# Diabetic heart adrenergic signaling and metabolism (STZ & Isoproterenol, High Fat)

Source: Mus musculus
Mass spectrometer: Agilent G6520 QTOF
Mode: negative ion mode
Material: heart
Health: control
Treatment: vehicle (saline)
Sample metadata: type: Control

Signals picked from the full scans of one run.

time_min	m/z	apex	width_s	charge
26.01	412.818	8.3e2	25	-
26.03	311.902	1.0e3	10	-
26.03	318.881	7.8e2	6	-
26.04	316.874	7.8e2	51	-
26.09	194.919	1.9e3	18	-
26.09	314.898	1.2e3	51	-
26.13	312.899	2.6e3	63	-
26.13	352.850	1.1e3	33	-
26.16	534.795	7.9e2	47	-
26.19	382.544	8.9e2	5	-
26.21	274.874	1.5e3	83	-
26.23	214.909	2.3e3	171	-
26.23	335.894	1.6e3	148	-
26.23	259.914	1.6e3	283	-
26.23	330.909	1.1e3	28	-
26.24	173.953	2.2e3	249	-
26.24	398.854	1.0e3	79	-
26.28	313.900	9.0e2	37	-
26.29	116.957	1.5e3	66	-
26.33	347.035	8.0e2	36	-
26.34	138.937	9.3e2	17	-
26.34	275.098	8.7e2	36	-
26.36	260.912	1.2e3	94	-
26.38	371.530	3.0e3	11	-
26.38	766.074	2.0e3	9	-
26.41	306.069	1.7e3	76	-
26.41	382.540	1.1e3	23	-
26.43	447.994	1.5e3	11	-
26.43	311.899	9.5e2	26	-
26.43	294.885	8.1e2	6	-
26.44	194.907	2.5e3	7	-
26.47	332.855	9.4e2	26	-
26.49	635.339	9.8e2	6	-
26.51	210.925	2.8e3	106	-
26.51	505.978	2.1e3	19	-
26.51	432.255	1.4e3	39	-
26.51	489.268	1.2e3	13	-
26.51	665.324	7.9e2	7	-
26.54	505.257	7.8e2	11	-
26.56	473.272	1.3e3	22	-
26.56	683.340	9.1e2	9	-
26.56	689.342	8.6e2	14	-
26.57	503.264	1.3e3	21	-
26.57	268.894	1.2e3	27	-
26.57	619.327	9.6e2	12	-
26.57	446.256	8.6e2	10	-
26.57	677.337	7.9e2	17	-
26.59	196.899	1.7e3	80	-
26.59	661.353	1.3e3	21	-
26.59	682.336	1.0e3	12	-
26.59	715.357	8.8e2	11	1
26.59	645.336	8.1e2	19	-
26.61	663.334	1.2e3	11	-
26.61	459.289	9.7e2	12	-
26.61	683.332	8.8e2	20	-
26.62	449.278	1.3e3	29	-
26.62	475.289	1.0e3	26	-
26.62	755.373	1.0e3	15	-
26.62	729.348	9.7e2	25	-
26.64	607.363	1.6e3	28	-
26.64	447.264	1.5e3	62	-
26.64	727.351	9.7e2	26	-
26.64	809.412	9.1e2	11	1
26.66	699.366	1.8e3	22	-
26.66	617.334	1.6e3	22	-
26.66	635.342	1.4e3	13	-
26.66	753.359	1.3e3	22	1
26.66	581.352	1.3e3	37	-
26.66	591.319	1.2e3	12	-
26.66	435.273	8.8e2	10	-
26.66	700.360	7.9e2	10	-
26.66	729.364	7.7e2	9	-
26.67	461.272	1.9e3	12	-
26.67	673.350	1.5e3	23	-
26.67	609.329	8.7e2	21	-
26.67	675.339	8.2e2	13	-
26.69	461.267	1.9e3	31	-
26.69	258.981	1.5e3	6	-
26.69	697.336	1.2e3	13	-
26.69	691.337	8.4e2	21	-
26.69	618.329	8.4e2	22	-
26.69	462.263	8.3e2	18	-
26.69	404.221	8.0e2	19	-
26.71	288.902	3.9e3	169	-
26.71	433.285	3.3e3	33	-
26.71	643.345	1.5e3	28	-
26.71	637.337	9.8e2	7	-
26.72	487.272	2.1e3	50	1
26.72	287.904	1.7e3	120	-
26.72	601.308	1.2e3	12	1
26.72	390.243	1.0e3	38	-
26.72	111.005	8.5e2	32	-
26.72	1040.013	8.4e2	53	-
26.72	311.898	8.1e2	43	-
26.74	407.270	2.0e3	29	-
26.74	539.244	1.0e3	7	-
26.74	675.349	8.0e2	21	-
26.74	581.943	8.0e2	21	-
26.74	517.266	7.7e2	13	-
26.76	434.285	1.2e3	24	-
26.76	938.980	1.0e3	92	-
26.76	448.265	7.8e2	21	-
26.77	459.292	9.8e2	8	-
26.77	330.907	9.3e2	15	-
26.77	242.169	9.2e2	15	-
26.77	735.353	8.7e2	8	-
26.77	209.929	8.7e2	20	-
26.77	268.897	7.8e2	14	-
26.79	416.259	1.4e3	33	-
26.79	663.332	1.1e3	4	-
26.79	463.263	1.0e3	24	-
26.81	157.118	2.4e3	11	-
26.81	503.270	1.0e3	34	-
26.81	393.022	9.6e2	11	-
26.82	679.206	1.5e3	8	-
26.82	335.896	1.1e3	6	-
26.82	509.121	9.5e2	5	-
26.84	635.313	1.8e3	11	1
26.84	563.103	1.4e3	8	1
26.84	680.203	1.1e3	6	-
26.84	403.002	1.0e3	10	-
26.84	447.006	8.5e2	12	-
26.84	383.061	8.2e2	8	-
26.84	309.094	8.2e2	28	-
26.84	297.817	7.8e2	32	-
26.84	697.331	7.8e2	15	-
26.86	589.263	1.3e3	13	-
26.86	681.203	9.2e2	5	-
26.86	230.980	8.3e2	13	-
26.87	501.258	1.2e3	27	-
26.89	479.284	1.2e3	26	-
26.89	314.898	8.1e2	20	-
26.91	563.242	1.5e3	17	-
26.91	280.976	1.3e3	17	-
26.91	287.085	9.2e2	9	-
26.92	399.043	2.6e3	16	-
26.92	171.133	1.9e3	17	-
26.92	611.300	1.2e3	15	-
26.92	475.282	8.1e2	6	-
26.94	404.226	8.2e2	13	-
26.96	401.040	1.3e3	18	-
26.96	479.290	1.2e3	8	-
26.96	337.889	1.0e3	27	-
26.96	663.335	7.9e2	28	-
26.97	637.316	3.5e3	11	1
26.99	618.307	1.2e3	6	-
26.99	400.046	1.0e3	10	-
26.99	332.851	9.1e2	19	-
26.99	473.273	8.4e2	11	-
26.99	463.269	8.1e2	53	-
27.01	380.966	2.5e3	9	-
27.01	444.965	1.1e3	10	-
27.02	603.946	1.8e3	300	-
27.02	287.906	1.2e3	8	-
27.02	459.293	8.6e2	10	-
27.04	430.963	3.5e3	8	-
27.04	494.958	1.5e3	8	-
27.04	435.276	8.8e2	7	-
27.06	312.900	1.3e3	70	-
27.06	423.035	1.1e3	12	-
27.06	449.277	1.0e3	27	-
27.07	617.293	3.6e3	15	1
27.07	174.950	1.1e3	56	-
27.07	247.039	9.3e2	28	-
27.07	111.000	8.4e2	17	-
27.07	995.987	7.8e2	52	-
27.09	480.959	2.2e3	7	-
27.09	544.952	1.3e3	7	-
27.09	199.165	1.1e3	11	-
27.09	667.307	1.1e3	14	1
27.09	120.034	1.0e3	66	-
27.09	581.339	9.0e2	6	-
27.10	407.206	2.2e3	6	-
27.10	481.227	9.0e2	10	-
27.12	643.309	2.9e3	12	1
27.12	530.954	9.1e2	10	-
27.12	311.159	8.3e2	7	-
27.14	594.951	7.8e2	7	-
27.15	775.255	1.5e3	11	1
27.15	697.290	1.4e3	13	1
27.15	523.095	9.9e2	20	-
27.17	622.307	1.8e3	9	-
27.17	213.179	9.3e2	10	-
27.17	383.060	8.1e2	14	-
27.17	379.062	7.9e2	19	-
27.17	591.309	7.8e2	8	-
27.19	563.050	8.2e2	15	-
27.20	309.166	1.8e3	9	-
27.20	565.044	9.1e2	15	-
27.20	337.893	8.9e2	6	-
27.22	227.195	3.6e3	9	1
27.22	385.054	8.9e2	12	-
27.25	303.223	1.0e3	29	-
27.27	522.098	1.8e3	22	-
27.29	557.443	1.2e3	46	1
27.29	565.052	1.0e3	22	-
27.29	253.210	8.6e2	27	-
27.30	241.211	2.9e3	12	-
27.30	280.229	2.2e3	31	-
27.30	407.267	1.2e3	28	-
